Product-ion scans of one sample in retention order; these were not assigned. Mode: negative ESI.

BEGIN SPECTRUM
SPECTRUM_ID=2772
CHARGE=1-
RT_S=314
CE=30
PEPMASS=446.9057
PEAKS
[146.9611] 44
[174.9560] 1000
[242.9439] 84
END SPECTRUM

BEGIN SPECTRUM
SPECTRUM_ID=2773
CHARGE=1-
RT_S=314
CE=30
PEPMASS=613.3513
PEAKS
[128.1246] 1000
[156.9083] 813
[181.1876] 826
[203.1466] 777
[321.7428] 823
[325.1646] 906
[479.3695] 823
END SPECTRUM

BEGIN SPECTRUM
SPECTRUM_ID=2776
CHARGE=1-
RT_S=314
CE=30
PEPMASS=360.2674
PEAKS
[100.9336] 961
[110.1403] 761
[149.9187] 1000
[180.8618] 732
END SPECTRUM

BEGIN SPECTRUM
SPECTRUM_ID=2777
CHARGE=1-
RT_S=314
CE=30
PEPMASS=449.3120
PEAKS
[75.8117] 160
[77.5172] 144
[98.2075] 157
[173.4841] 1000
[173.4933] 411
[244.8989] 238
[341.0450] 169
[355.5809] 174
END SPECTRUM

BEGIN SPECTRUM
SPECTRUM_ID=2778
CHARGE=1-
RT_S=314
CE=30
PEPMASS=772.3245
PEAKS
[76.0457] 42
[112.9854] 1000
[180.9734] 83
[254.2565] 50
[328.8016] 46
[406.8174] 60
[412.3083] 50
[458.8247] 43
[721.0240] 49
END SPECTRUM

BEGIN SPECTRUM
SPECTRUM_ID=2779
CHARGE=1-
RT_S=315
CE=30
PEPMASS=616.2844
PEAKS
[196.0380] 78
[225.0609] 48
[283.2642] 1000
[361.6621] 41
[444.0358] 41
[480.3090] 771
END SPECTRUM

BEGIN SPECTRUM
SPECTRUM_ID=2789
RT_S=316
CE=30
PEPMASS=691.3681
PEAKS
[91.9378] 65
[112.9855] 1000
[159.1973] 63
[195.1825] 64
[264.2483] 79
[437.2538] 261
[655.4227] 309
END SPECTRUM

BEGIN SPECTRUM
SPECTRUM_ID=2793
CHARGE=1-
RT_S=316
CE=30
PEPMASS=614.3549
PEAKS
[76.0941] 710
[118.9490] 715
[163.8331] 709
[441.9619] 731
[573.4626] 1000
END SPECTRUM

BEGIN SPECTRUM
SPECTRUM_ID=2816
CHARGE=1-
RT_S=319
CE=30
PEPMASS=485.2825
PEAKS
[112.9851] 9
[126.9038] 11
[330.1594] 13
[372.4212] 14
[396.2590] 11
[432.1546] 11
[485.2827] 1000
END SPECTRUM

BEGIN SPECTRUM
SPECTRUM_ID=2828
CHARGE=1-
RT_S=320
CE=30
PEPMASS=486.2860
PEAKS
[109.9806] 29
[128.8396] 30
[148.8132] 43
[148.8305] 139
[148.8431] 68
[198.1387] 32
[225.1502] 33
[486.2856] 1000
END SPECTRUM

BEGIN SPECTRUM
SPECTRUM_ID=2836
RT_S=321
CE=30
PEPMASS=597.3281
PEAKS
[84.0193] 180
[112.9854] 204
[151.0396] 1000
[178.0784] 208
[250.7547] 184
[265.0049] 188
[325.3533] 191
[447.0023] 201
[485.2826] 516
[501.9198] 181
END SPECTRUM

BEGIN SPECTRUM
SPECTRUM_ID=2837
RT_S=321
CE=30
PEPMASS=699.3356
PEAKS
[100.9335] 1000
[148.0360] 30
[158.9754] 547
[248.1858] 29
[283.2434] 30
[311.9614] 34
[373.3886] 29
[454.5073] 29
[468.0935] 31
[474.6903] 32
END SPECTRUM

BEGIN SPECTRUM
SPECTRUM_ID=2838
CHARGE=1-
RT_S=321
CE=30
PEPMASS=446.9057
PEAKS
[146.9610] 39
[174.9560] 1000
[242.9437] 83
END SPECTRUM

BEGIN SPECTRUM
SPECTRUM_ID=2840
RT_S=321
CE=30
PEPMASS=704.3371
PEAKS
[96.9275] 62
[103.9574] 60
[112.9854] 1000
[283.2644] 74
[380.1248] 73
[430.0010] 70
[681.3380] 98
END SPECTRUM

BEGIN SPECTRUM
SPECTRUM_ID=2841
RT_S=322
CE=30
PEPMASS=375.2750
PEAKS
[90.8413] 48
[96.9693] 81
[102.9566] 1000
[111.3269] 51
[112.9855] 228
[173.4902] 189
[259.6675] 51
END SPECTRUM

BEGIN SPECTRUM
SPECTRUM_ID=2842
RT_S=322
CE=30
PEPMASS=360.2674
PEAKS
[95.9273] 860
[101.0347] 831
[103.1198] 872
[202.1527] 952
[212.9110] 865
[252.0225] 873
[327.7556] 1000
[327.7866] 899
[335.8816] 888
[354.6949] 931
END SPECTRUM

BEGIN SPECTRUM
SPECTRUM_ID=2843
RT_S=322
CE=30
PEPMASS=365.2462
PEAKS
[90.9427] 117
[92.9277] 311
[102.9564] 213
[134.1522] 121
[144.9396] 125
[152.0043] 115
[160.9758] 203
[168.0215] 127
[251.2381] 224
[297.2433] 1000
END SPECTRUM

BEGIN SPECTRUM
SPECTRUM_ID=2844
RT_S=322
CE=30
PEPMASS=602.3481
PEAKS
[121.0769] 230
[148.8365] 1000
[224.7408] 186
[242.2691] 234
[286.0230] 227
[339.8808] 238
END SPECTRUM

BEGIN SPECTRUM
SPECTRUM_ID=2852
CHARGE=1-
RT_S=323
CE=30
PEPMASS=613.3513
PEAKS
[83.0942] 823
[115.1305] 828
[155.8305] 829
[162.0345] 970
[169.0493] 875
[292.8228] 1000
[435.8728] 881
[468.4747] 886
END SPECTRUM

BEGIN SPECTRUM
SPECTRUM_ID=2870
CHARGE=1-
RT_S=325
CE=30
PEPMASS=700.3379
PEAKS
[100.9335] 1000
[101.9333] 186
[158.9756] 565
[159.9759] 123
[283.2653] 110
[331.3101] 114
[405.3506] 100
[407.3862] 99
[545.2122] 106
[591.3888] 105
END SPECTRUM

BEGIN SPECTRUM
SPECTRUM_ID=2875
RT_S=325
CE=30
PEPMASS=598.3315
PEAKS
[92.0103] 924
[132.0388] 976
[151.0404] 1000
[228.1173] 893
END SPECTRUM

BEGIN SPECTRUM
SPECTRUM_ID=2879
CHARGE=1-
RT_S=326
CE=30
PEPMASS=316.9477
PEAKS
[112.9854] 1000
END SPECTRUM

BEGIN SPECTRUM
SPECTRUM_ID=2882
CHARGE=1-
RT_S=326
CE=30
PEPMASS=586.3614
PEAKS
[130.0331] 109
[146.0820] 194
[217.1192] 162
[218.1237] 71
[247.8175] 56
[277.1227] 1000
[278.1260] 565
[278.2498] 57
[279.2332] 73
[280.2367] 175
END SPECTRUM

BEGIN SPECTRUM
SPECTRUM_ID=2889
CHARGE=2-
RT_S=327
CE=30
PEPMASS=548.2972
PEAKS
[110.6799] 62
[135.3362] 64
[173.4830] 105
[173.4915] 111
[241.9031] 68
[283.2643] 1000
[409.3116] 75
[449.8214] 63
[480.3091] 987
[743.7396] 76
END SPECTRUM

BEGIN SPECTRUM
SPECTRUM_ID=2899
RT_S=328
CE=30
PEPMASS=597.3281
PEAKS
[151.0397] 1000
[154.1094] 298
[166.1071] 274
[249.2482] 314
[328.8697] 333
[344.2800] 300
[423.0615] 282
[485.2848] 561
END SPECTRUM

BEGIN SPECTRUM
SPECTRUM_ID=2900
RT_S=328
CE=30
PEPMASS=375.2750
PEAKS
[78.9589] 48
[102.9566] 1000
[112.9854] 290
[145.8756] 42
[170.9442] 54
[202.8268] 46
[243.2395] 47
[257.7486] 40
[287.0384] 39
[339.3240] 40
END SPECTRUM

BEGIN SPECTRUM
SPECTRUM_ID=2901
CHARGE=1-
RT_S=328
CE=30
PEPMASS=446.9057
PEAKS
[146.9608] 43
[174.9559] 1000
[242.9436] 80
END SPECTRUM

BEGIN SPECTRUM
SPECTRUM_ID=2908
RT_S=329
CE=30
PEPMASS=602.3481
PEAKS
[78.9612] 202
[148.8362] 1000
[279.0212] 213
[293.0601] 258
[335.3327] 215
END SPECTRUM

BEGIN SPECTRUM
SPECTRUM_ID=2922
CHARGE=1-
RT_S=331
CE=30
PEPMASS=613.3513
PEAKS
[89.0429] 812
[127.8738] 916
[139.9904] 1000
[159.1797] 814
[192.0774] 881
[218.2215] 804
[272.9760] 782
[282.8580] 840
[336.3651] 813
[388.3425] 798
END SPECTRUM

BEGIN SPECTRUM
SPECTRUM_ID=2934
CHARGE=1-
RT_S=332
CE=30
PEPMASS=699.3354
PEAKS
[83.9489] 281
[100.9333] 1000
[144.1157] 273
[154.8703] 316
[158.9753] 896
[200.9668] 272
[268.0312] 285
[270.8992] 285
[435.3326] 311
[495.1840] 338
END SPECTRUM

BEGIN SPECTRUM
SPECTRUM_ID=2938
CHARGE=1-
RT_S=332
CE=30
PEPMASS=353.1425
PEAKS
[82.0321] 170
[84.9385] 256
[84.9434] 179
[99.9258] 212
[100.9336] 219
[116.9285] 1000
[117.0296] 170
[298.1468] 167
[309.1533] 225
[353.1433] 263
END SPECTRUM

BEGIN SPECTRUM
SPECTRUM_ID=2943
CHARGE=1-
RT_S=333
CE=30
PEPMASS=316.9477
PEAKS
[112.9854] 1000
END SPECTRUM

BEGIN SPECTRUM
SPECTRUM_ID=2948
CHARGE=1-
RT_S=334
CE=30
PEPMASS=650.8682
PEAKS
[100.0810] 54
[174.9558] 1000
[177.0774] 59
[242.9436] 996
[310.9308] 138
[382.9287] 57
[423.3475] 57
[476.1390] 58
[593.2055] 60
[615.1097] 56
END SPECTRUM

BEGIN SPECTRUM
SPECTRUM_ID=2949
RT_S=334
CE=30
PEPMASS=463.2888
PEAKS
[96.9600] 202
[104.8808] 35
[112.9846] 36
[141.9661] 36
[146.9382] 87
[174.9556] 227
[190.9281] 75
[419.3533] 53
[445.9597] 46
[463.2886] 1000
END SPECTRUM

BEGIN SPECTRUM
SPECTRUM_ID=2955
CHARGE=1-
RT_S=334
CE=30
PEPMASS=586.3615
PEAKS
[146.0817] 256
[147.0851] 128
[217.1191] 158
[277.1223] 1000
[278.1265] 462
[279.2339] 164
[280.2358] 190
[318.1594] 106
[410.3383] 161
[429.8272] 128
END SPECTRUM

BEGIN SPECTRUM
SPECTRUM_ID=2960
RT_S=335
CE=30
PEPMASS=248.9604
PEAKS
[112.9854] 1000
[174.8395] 26
[243.7386] 25
END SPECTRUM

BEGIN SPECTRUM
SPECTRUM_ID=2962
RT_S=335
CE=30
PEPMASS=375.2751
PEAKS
[76.9928] 35
[102.9566] 1000
[107.0864] 38
[112.9855] 214
[124.9396] 35
[138.1392] 42
[178.1569] 44
[291.0904] 97
[359.1530] 92
END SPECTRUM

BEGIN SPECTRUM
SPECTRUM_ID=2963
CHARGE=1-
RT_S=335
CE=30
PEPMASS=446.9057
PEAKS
[146.9609] 41
[174.9559] 1000
[242.9435] 90
END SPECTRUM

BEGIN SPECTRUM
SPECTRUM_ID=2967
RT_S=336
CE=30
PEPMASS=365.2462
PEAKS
[92.9277] 314
[102.9566] 241
[160.9759] 342
[218.9505] 174
[251.2383] 248
[286.0995] 196
[297.2437] 1000
[361.7004] 227
END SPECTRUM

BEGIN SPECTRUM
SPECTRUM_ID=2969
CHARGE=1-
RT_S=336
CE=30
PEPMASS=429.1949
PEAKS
[79.9903] 37
[99.9254] 103
[100.9334] 1000
[154.9437] 36
[157.0114] 63
[172.9543] 62
[236.1053] 47
[302.1431] 34
[365.2343] 34
[381.1738] 38
END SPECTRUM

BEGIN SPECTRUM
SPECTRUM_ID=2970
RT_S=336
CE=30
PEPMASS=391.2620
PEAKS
[102.9564] 255
[112.9851] 194
[186.9291] 845
[186.9387] 1000
[210.2042] 116
[244.7870] 128
[254.9269] 298
[318.9142] 118
[321.9039] 131
[344.2358] 143
END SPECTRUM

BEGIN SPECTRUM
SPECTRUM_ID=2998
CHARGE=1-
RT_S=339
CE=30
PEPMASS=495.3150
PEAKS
[96.9597] 54
[295.9022] 21
[340.2343] 26
[396.1695] 23
[413.4774] 25
[495.3148] 1000
END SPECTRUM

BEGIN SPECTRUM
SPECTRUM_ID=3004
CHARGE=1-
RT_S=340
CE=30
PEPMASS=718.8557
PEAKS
[112.9857] 148
[148.8111] 113
[148.8197] 189
[148.8275] 224
[148.8368] 293
[148.8462] 121
[148.8536] 127
[174.9560] 787
[242.9434] 1000
[310.9319] 218
END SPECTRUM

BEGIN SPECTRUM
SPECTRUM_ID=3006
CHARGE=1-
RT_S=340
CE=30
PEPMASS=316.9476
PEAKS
[112.9854] 1000
END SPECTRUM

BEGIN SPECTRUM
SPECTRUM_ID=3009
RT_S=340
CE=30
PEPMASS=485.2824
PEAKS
[86.9738] 17
[140.0213] 16
[156.8946] 19
[190.9136] 15
[269.2488] 55
[349.0617] 17
[388.8399] 20
[413.8299] 18
[436.1364] 16
[485.2834] 1000
END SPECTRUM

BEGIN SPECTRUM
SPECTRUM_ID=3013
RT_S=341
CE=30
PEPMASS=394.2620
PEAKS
[86.8840] 328
[130.0872] 1000
[131.0906] 580
[145.9413] 953
[182.1814] 278
[189.9314] 521
[195.1370] 331
[237.0942] 289
[257.0107] 297
[337.0941] 318
END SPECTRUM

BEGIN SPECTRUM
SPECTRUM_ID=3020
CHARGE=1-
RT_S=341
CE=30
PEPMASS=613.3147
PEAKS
[148.8100] 280
[148.8159] 271
[148.8219] 374
[148.8274] 365
[148.8343] 1000
[148.8404] 361
[148.8460] 259
[148.8517] 293
[282.8556] 504
[580.4960] 211
END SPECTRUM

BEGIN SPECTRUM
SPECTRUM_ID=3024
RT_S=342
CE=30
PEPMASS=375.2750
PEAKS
[102.9566] 1000
[112.9852] 208
[221.1842] 47
[257.3115] 55
[268.9333] 54
[291.0910] 88
[359.1537] 96
END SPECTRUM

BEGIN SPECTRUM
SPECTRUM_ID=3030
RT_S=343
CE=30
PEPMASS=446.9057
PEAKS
[146.9607] 56
[158.9781] 22
[174.9559] 1000
[242.9434] 91
END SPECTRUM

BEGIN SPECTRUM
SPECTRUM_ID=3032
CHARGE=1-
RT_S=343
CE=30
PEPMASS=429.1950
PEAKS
[77.9233] 46
[98.0023] 48
[99.9253] 124
[100.9334] 1000
[113.0941] 47
[157.0113] 108
[193.1328] 50
[236.1048] 60
[244.2676] 49
[335.2314] 51
END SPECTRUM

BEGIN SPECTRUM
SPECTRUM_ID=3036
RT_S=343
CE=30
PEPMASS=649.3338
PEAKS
[112.9855] 1000
[148.8151] 228
[148.8237] 227
[148.8322] 442
[148.8412] 221
[148.8488] 141
[240.9281] 164
[435.3277] 143
[453.3377] 680
[513.3579] 272
END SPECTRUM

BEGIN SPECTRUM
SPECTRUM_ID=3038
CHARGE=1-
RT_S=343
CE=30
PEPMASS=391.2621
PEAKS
[102.9567] 264
[105.0735] 137
[112.9853] 208
[124.8751] 137
[186.9291] 864
[186.9388] 1000
[254.9266] 515
[297.9644] 140
[339.1033] 165
END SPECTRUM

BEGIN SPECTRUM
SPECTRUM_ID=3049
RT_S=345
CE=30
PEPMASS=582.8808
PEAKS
[95.1194] 29
[174.9559] 1000
[242.9435] 594
[257.0632] 30
[297.2805] 129
[310.9305] 56
[395.6587] 29
[436.3314] 31
[454.3409] 144
[466.2531] 34
END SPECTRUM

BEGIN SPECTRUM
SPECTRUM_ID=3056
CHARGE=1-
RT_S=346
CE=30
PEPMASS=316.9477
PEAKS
[112.9854] 1000
END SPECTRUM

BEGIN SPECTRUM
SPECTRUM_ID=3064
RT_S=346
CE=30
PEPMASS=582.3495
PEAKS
[297.2792] 481
[378.6727] 128
[383.3710] 131
[410.3485] 188
[410.9099] 120
[424.3279] 180
[425.7315] 141
[436.3299] 356
[454.3399] 1000
[522.3569] 151
END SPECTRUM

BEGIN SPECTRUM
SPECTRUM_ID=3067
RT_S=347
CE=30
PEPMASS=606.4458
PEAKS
[107.1284] 80
[112.9852] 93
[133.9330] 81
[293.2107] 103
[294.2159] 116
[401.1324] 104
[474.5317] 93
[576.4030] 102
[588.4342] 132
[606.4443] 1000
END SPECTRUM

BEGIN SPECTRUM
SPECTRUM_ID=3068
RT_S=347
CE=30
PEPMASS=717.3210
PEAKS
[112.9855] 1000
[148.8080] 290
[148.8157] 347
[148.8235] 320
[148.8321] 820
[148.8404] 394
[148.8480] 325
[279.2330] 182
[453.3368] 671
[513.3577] 305
END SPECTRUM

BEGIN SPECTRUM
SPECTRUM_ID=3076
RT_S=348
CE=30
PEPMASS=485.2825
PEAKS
[112.9854] 54
[156.8946] 27
[199.1725] 28
[215.2009] 26
[269.2491] 184
[407.9711] 27
[408.0578] 27
[412.0435] 30
[440.4239] 33
[485.2847] 1000
END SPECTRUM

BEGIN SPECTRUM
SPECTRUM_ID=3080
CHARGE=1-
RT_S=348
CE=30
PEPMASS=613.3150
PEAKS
[136.1474] 328
[174.9555] 401
[219.9798] 329
[282.8564] 489
[336.7864] 352
[409.1917] 1000
END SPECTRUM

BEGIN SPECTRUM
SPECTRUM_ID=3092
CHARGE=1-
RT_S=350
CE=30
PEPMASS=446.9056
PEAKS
[146.9608] 52
[174.9559] 1000
[242.9435] 84
END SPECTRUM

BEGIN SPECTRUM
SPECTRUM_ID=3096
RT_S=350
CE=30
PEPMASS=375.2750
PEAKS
[78.9589] 80
[85.9758] 65
[102.9566] 1000
[112.9856] 130
[114.0839] 73
[141.9169] 71
[162.1711] 69
[326.8361] 92
[335.8328] 81
[359.1530] 104
END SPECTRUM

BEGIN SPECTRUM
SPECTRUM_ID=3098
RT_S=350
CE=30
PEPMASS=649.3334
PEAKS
[112.9855] 1000
[240.9290] 167
[279.2333] 175
[318.8678] 139
[418.4513] 149
[435.3284] 178
[453.3370] 679
[460.4839] 164
[496.8490] 132
[513.3585] 490
END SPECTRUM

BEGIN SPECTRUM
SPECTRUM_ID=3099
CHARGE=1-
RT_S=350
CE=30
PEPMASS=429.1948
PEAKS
[80.9437] 80
[99.9254] 194
[100.9333] 1000
[172.9547] 92
[176.1496] 91
[189.1094] 84
[236.1047] 110
[407.3217] 97
END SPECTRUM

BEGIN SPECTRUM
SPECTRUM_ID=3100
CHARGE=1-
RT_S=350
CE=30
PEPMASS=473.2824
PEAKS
[110.1385] 26
[148.8099] 54
[148.8184] 73
[148.8259] 108
[148.8346] 153
[148.8428] 83
[148.8510] 64
[148.8746] 32
[281.2486] 28
[473.2825] 1000
END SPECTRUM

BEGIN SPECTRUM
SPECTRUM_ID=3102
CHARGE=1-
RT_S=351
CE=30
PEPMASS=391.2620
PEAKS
[84.8777] 108
[88.8680] 103
[102.9564] 137
[172.1159] 102
[186.9291] 885
[186.9387] 1000
[254.9143] 179
[254.9270] 297
[322.8071] 110
[347.8572] 111
END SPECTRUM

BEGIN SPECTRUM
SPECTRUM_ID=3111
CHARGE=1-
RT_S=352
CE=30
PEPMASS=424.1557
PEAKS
[84.9381] 35
[99.9256] 785
[100.9335] 1000
[116.9284] 325
[144.9233] 186
[317.1580] 55
[335.1678] 79
[343.1372] 64
[361.1471] 105
[379.1579] 441
END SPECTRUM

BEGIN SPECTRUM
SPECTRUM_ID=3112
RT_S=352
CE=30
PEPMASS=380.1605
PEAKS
[84.9385] 251
[99.9256] 1000
[100.9258] 254
[100.9335] 453
[101.9336] 264
[116.9284] 944
[117.9286] 576
[318.1595] 232
[344.1401] 193
[380.1608] 594
END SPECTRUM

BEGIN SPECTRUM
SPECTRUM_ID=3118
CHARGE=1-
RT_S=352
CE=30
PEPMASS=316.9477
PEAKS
[112.9854] 1000
END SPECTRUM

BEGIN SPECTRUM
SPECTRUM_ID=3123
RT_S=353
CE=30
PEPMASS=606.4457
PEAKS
[116.0624] 63
[145.9304] 212
[171.1018] 64
[211.1340] 139
[293.2123] 121
[294.2166] 113
[312.2262] 87
[406.2202] 65
[588.4352] 90
[606.4462] 1000
END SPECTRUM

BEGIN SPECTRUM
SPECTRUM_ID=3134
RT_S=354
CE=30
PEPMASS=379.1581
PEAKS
[84.9386] 167
[99.9256] 404
[100.9334] 309
[116.9284] 1000
[146.9609] 138
[174.9559] 661
[317.1576] 123
[335.1685] 94
[361.1477] 87
[379.1582] 417
END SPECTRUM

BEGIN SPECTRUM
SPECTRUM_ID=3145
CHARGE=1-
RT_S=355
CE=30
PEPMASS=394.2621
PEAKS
[90.0554] 575
[95.9442] 550
[104.9014] 506
[130.0867] 731
[131.0903] 1000
[145.9414] 968
[169.1855] 543
[189.9310] 971
[243.0167] 498
END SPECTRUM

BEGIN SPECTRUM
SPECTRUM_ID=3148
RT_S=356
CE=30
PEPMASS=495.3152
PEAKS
[96.9600] 57
[148.8126] 61
[148.8182] 65
[148.8240] 100
[148.8297] 182
[148.8370] 150
[148.8426] 91
[148.8481] 85
[418.7101] 50
[495.3147] 1000
END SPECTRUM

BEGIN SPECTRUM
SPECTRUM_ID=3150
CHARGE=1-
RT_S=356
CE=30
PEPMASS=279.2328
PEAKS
[261.2224] 14
[279.2329] 1000
END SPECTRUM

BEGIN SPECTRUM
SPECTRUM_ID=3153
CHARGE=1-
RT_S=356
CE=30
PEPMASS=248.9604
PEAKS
[112.9855] 1000
[173.4839] 36
[173.4927] 23
END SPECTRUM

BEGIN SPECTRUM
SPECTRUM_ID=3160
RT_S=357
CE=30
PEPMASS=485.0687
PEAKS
[112.9851] 1000
[230.9779] 490
[240.9984] 657
[248.9880] 734
[255.0551] 394
[269.2482] 809
[289.0007] 477
[307.0101] 624
[317.1435] 453
[367.0272] 515
END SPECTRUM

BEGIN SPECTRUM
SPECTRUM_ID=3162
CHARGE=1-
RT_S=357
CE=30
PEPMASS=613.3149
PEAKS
[112.9074] 480
[174.9559] 660
[175.9078] 409
[409.1919] 1000
END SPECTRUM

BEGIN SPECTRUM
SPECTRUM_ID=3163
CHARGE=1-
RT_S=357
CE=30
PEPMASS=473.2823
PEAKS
[139.8836] 31
[148.1387] 29
[154.8205] 29
[380.3598] 30
[437.4050] 35
[462.9659] 37
[473.2821] 1000
END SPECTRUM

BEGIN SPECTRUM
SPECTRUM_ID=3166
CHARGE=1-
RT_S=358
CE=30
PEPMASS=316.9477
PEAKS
[112.9854] 1000
END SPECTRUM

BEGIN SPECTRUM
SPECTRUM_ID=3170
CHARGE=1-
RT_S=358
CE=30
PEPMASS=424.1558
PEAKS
[84.9384] 39
[99.9256] 807
[100.9334] 1000
[116.9285] 275
[144.9231] 174
[317.1575] 78
[335.1682] 65
[343.1370] 46
[361.1474] 84
[379.1581] 448
END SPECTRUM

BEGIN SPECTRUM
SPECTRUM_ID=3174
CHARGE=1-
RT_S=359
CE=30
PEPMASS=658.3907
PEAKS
[99.9256] 97
[100.9333] 43
[112.9854] 37
[116.9283] 128
[317.1587] 32
[335.1684] 58
[343.1370] 69
[361.1476] 120
[379.1580] 1000
[464.3143] 55
END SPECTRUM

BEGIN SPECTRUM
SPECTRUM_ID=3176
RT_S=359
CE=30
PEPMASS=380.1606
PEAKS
[84.9383] 183
[99.9256] 721
[100.9256] 186
[100.9335] 272
[101.9334] 141
[116.9283] 1000
[117.9286] 561
[318.1596] 117
[362.1491] 118
[380.1606] 416
END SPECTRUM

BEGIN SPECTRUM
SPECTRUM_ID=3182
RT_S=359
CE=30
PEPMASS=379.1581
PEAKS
[84.9385] 146
[99.9256] 441
[100.9335] 350
[116.9283] 1000
[146.9609] 143
[174.9560] 730
[317.1578] 134
[335.1681] 115
[361.1473] 97
[379.1581] 416
END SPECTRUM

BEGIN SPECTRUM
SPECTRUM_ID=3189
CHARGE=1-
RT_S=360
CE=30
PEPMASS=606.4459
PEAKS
[145.9306] 75
[211.1329] 101
[212.1363] 148
[293.2114] 116
[294.2158] 142
[311.2217] 76
[409.2098] 82
[409.2380] 71
[588.4342] 111
[606.4458] 1000
END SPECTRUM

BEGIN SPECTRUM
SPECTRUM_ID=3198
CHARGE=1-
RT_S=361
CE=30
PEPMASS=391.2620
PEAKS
[82.1139] 131
[102.9565] 289
[112.9853] 126
[167.1528] 138
[173.1165] 126
[186.9290] 850
[186.9386] 1000
[254.9263] 401
END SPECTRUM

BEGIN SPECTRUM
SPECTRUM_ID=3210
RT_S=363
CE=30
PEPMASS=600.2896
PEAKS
[109.9582] 44
[191.9458] 79
[195.1584] 50
[196.0380] 59
[464.3147] 1000
[589.7281] 50
END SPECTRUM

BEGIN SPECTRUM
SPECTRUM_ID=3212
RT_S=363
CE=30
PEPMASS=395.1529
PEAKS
[100.9335] 229
[146.9383] 382
[148.8208] 131
[148.8327] 416
[148.8389] 124
[148.8446] 145
[148.8505] 139
[174.9561] 329
[345.1528] 164
[363.1631] 1000
END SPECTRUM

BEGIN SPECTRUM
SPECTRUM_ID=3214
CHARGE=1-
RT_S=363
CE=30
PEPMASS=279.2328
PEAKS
[261.2220] 13
[279.2329] 1000
END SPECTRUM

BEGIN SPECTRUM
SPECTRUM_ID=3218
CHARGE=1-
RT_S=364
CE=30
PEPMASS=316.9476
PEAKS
[112.9854] 1000
END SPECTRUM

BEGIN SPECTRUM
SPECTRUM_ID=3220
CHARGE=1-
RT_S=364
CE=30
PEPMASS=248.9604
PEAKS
[76.3760] 20
[112.1813] 21
[112.9854] 1000
[121.1025] 22
[173.4842] 67
[173.4933] 46
[192.2763] 25
[201.6250] 21
END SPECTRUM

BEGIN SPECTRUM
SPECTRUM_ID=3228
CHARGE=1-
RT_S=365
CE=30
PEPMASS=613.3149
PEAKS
[148.8107] 221
[148.8180] 335
[148.8254] 375
[148.8334] 1000
[148.8411] 416
[148.8483] 378
[148.8555] 241
[236.0052] 180
[409.1917] 317
[416.0563] 199
END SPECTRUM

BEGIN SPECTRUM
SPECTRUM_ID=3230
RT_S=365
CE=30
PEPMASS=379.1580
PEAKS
[84.9385] 169
[99.9256] 443
[100.9335] 342
[116.9284] 1000
[146.9609] 171
[174.9559] 885
[317.1578] 135
[335.1685] 103
[361.1482] 98
[379.1581] 452
END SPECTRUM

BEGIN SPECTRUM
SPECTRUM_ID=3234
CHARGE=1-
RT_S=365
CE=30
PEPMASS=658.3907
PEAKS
[99.9254] 92
[100.9330] 64
[116.9283] 165
[129.9998] 41
[335.1677] 81
[343.1379] 47
[361.1473] 123
[379.1581] 1000
[464.3156] 60
[598.1612] 41
END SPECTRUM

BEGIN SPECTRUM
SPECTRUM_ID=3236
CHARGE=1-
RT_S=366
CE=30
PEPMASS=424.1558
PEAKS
[84.9383] 63
[99.9256] 663
[100.9335] 1000
[116.9284] 340
[130.0304] 53
[144.9228] 150
[290.2813] 57
[335.1693] 69
[361.1477] 76
[379.1575] 388
END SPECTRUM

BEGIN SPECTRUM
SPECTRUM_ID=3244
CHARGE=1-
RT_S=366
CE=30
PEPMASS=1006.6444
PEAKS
[82.9470] 205
[148.8115] 292
[148.8359] 1000
[412.8434] 206
[431.3582] 259
[442.4586] 211
[1006.6459] 315
END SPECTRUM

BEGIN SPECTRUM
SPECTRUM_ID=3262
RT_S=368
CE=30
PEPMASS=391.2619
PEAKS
[102.9565] 348
[152.1494] 160
[186.9292] 945
[186.9388] 1000
[254.9263] 733
[325.1436] 227
[345.7910] 199
END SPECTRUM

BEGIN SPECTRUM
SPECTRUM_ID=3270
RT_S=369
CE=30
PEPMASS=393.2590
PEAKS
[83.7601] 187
[97.0582] 189
[122.2499] 187
[123.8079] 190
[130.0872] 308
[131.7720] 189
[173.4854] 1000
[185.5268] 189
[187.4529] 206
[316.7262] 207
END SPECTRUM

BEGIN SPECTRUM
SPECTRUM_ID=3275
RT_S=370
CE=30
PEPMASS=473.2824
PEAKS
[81.1089] 63
[153.1923] 71
[160.8939] 66
[270.7679] 68
[300.9947] 68
[311.8700] 68
[406.0433] 72
[448.1862] 69
[473.2820] 1000
END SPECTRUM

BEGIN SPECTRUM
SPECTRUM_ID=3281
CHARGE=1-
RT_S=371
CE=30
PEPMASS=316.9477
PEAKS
[112.9854] 1000
END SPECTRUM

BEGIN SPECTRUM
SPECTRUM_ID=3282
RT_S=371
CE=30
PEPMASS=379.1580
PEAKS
[84.9383] 84
[99.9257] 176
[100.9335] 163
[116.9284] 438
[146.9610] 207
[174.9559] 1000
[317.1584] 69
[335.1700] 42
[361.1484] 41
[379.1580] 191
END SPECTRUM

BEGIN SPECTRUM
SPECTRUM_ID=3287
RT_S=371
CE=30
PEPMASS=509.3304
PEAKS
[96.9600] 44
[96.9692] 6
[174.9558] 8
[304.9138] 8
[509.3306] 1000
END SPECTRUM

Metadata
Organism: Helicoverpa armigera
MS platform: Thermo Fusion Tribrid Orbitrap
Study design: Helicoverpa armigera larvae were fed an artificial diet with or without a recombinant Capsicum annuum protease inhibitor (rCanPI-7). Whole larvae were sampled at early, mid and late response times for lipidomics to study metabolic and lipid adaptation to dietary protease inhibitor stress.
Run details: treatment: artificial diet (control); time: late response (48 h); method: negative mode; material: whole larvae; medium: artificial diet
Project: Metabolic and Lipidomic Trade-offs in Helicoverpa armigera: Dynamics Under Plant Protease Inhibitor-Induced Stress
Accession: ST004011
